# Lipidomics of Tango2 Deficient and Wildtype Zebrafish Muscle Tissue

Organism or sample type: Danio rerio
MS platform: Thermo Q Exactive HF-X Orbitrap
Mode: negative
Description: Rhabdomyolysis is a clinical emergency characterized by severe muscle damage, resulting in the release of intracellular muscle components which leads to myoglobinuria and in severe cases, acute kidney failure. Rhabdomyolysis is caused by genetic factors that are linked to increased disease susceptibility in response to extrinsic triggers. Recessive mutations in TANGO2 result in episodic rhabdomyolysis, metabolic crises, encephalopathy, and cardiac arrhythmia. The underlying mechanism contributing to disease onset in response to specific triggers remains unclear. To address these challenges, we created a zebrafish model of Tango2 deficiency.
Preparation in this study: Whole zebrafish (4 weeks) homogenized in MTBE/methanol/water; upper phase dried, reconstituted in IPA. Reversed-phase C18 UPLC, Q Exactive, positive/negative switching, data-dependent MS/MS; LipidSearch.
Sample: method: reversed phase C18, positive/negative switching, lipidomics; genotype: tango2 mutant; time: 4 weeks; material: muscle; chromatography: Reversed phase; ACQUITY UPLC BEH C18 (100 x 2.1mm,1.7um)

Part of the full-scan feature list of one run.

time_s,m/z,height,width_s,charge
852,298.9934,2.1e5,21,-
852,395.0117,2.0e5,57,-
852,290.9867,1.8e5,19,-
853,1447.9669,1.0e6,35,1
853,955.9453,9.8e5,7,1
853,957.9619,7.5e5,7,-
853,1521.9786,2.5e5,32,1
853,321.2107,2.3e5,11,-
853,257.0030,2.0e5,15,-
854,1497.9818,8.4e5,40,1
854,433.0102,2.1e5,15,-
854,284.9971,2.0e5,11,-
854,222.8298,2.0e5,7,-
854,375.0067,2.0e5,11,-
854,473.0040,1.6e5,9,-
856,862.6315,8.3e5,9,1
856,973.9572,3.6e5,16,-
856,609.5588,2.4e5,8,-
856,390.8708,2.2e5,11,-
856,283.0002,2.1e5,21,-
856,356.9977,2.0e5,39,-
856,240.9895,1.9e5,9,-
857,329.0032,1.9e5,24,-
857,669.0514,1.9e5,15,-
857,353.0034,1.8e5,15,-
858,1013.9885,4.5e5,9,-
858,969.9600,3.1e5,12,-
858,308.9972,2.5e5,28,-
858,861.6256,2.5e5,7,-
858,296.9967,2.0e5,19,-
858,412.0121,1.8e5,19,-
860,675.7052,1.3e6,12,1
860,750.7365,6.8e5,5,-
860,519.0260,2.6e5,24,-
860,541.0289,2.3e5,12,-
860,358.9942,2.1e5,11,-
860,326.1876,2.0e5,11,-
860,337.2054,1.9e5,11,-
860,204.9892,1.9e5,29,-
861,1473.9808,7.4e5,55,-
861,680.0286,2.0e5,21,-
862,435.0074,2.2e5,44,-
864,929.9305,7.7e5,5,-
864,1472.9721,4.1e5,53,-
864,861.6033,3.1e5,8,-
864,736.5880,2.2e5,16,-
864,455.0135,2.0e5,17,-
864,278.9864,1.5e5,9,-
865,1474.9877,6.8e5,45,-
865,983.9780,5.8e5,15,-
865,648.6757,4.4e5,15,-
865,549.8467,2.3e5,37,-
865,663.6943,2.0e5,11,-
866,985.9911,6.6e5,11,1
866,320.9966,2.9e5,86,-
866,204.9402,2.8e5,15,-
866,375.0066,1.6e5,8,-
868,899.9205,1.2e6,7,1
868,420.9908,3.1e5,58,-
868,1423.9695,3.0e5,20,-
868,385.0095,2.9e5,11,-
868,659.6729,2.7e5,15,-
868,813.0727,2.4e5,28,-
868,609.5588,2.4e5,28,-
868,281.0027,2.0e5,21,-
869,647.6733,6.7e5,21,-
869,218.9097,4.5e5,8,-
869,521.0216,3.7e5,41,-
869,599.0508,2.8e5,13,-
869,361.0093,2.5e5,55,-
869,206.9725,1.9e5,27,-
869,342.9994,1.5e5,17,-
870,1001.9892,7.5e5,8,1
870,984.9812,5.0e5,12,-
870,1501.0014,3.7e5,63,-
870,203.7989,2.5e5,11,-
870,775.7928,2.4e5,12,-
870,244.9843,2.2e5,15,-
870,220.9842,2.0e5,16,-
870,540.7886,1.7e5,11,-
872,246.9997,3.0e5,32,-
872,532.7998,3.0e5,51,-
872,944.9503,2.6e5,8,-
872,226.9933,1.5e5,11,-
873,863.5219,1.1e6,12,-
873,1000.0055,6.9e5,7,-
873,867.0840,3.1e5,32,-
873,1072.0278,2.5e5,13,-
873,322.9935,2.0e5,5,-
873,383.0132,1.6e5,15,-
873,310.9938,1.5e5,8,-
874,662.6928,8.3e5,19,-
874,997.9934,7.6e5,8,1
874,628.0435,3.9e5,106,-
874,1566.9703,3.1e5,130,-
874,300.9912,2.1e5,47,-
874,297.2434,1.8e5,12,-
874,316.9845,1.7e5,19,-
874,495.0080,1.7e5,8,-
874,348.9913,1.7e5,15,-
